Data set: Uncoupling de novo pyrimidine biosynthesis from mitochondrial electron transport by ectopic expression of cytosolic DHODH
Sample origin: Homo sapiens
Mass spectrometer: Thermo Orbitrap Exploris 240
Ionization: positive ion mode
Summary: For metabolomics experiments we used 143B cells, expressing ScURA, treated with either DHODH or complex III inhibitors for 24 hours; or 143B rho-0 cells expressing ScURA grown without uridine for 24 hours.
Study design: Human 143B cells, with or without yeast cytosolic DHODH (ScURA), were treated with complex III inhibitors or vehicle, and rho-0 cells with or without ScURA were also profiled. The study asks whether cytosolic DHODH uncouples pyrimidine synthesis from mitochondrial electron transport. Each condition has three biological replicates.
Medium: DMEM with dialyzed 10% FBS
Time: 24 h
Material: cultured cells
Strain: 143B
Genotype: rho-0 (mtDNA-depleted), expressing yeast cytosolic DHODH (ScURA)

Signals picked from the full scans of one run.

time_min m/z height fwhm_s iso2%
9.22 196.080 1.3e5 21 -
9.22 258.110 1.2e5 24 -
9.22 594.435 1.0e5 5 -
9.22 830.424 8.5e4 12 -
9.22 628.952 8.1e4 15 -
9.23 706.226 9.9e5 36 -
9.23 705.939 7.6e5 38 -
9.23 706.513 4.1e5 38 -
9.23 195.088 2.1e5 21 -
9.23 766.623 1.6e5 6 -
9.23 823.930 1.5e5 30 -
9.23 592.934 1.5e5 16 -
9.23 553.061 1.4e5 15 -
9.23 677.781 1.2e5 14 -
9.23 830.675 1.0e5 19 -
9.23 679.354 9.5e4 17 -
9.23 298.059 7.6e4 12 -
9.23 172.133 7.1e4 37 -
9.23 507.971 6.8e4 13 -
9.23 786.601 6.8e4 10 -
9.25 570.999 5.7e5 10 20
9.25 136.062 4.7e5 20 -
9.25 823.595 3.3e5 8 -
9.25 643.927 1.4e5 14 -
9.25 715.061 1.3e5 8 -
9.25 594.686 1.1e5 13 -
9.25 830.592 1.0e5 11 -
9.25 546.999 1.0e5 11 -
9.25 661.900 7.2e4 19 -
9.26 529.973 1.2e6 11 12
9.26 563.923 3.4e5 12 -
9.26 627.949 3.4e5 13 -
9.26 131.118 2.8e5 14 -
9.26 564.920 2.1e5 12 -
9.26 586.977 2.0e5 11 -
9.26 681.212 1.9e5 11 -
9.26 593.059 1.1e5 21 -
9.26 348.070 1.1e5 11 -
9.26 712.008 9.9e4 17 -
9.26 127.001 9.2e4 11 -
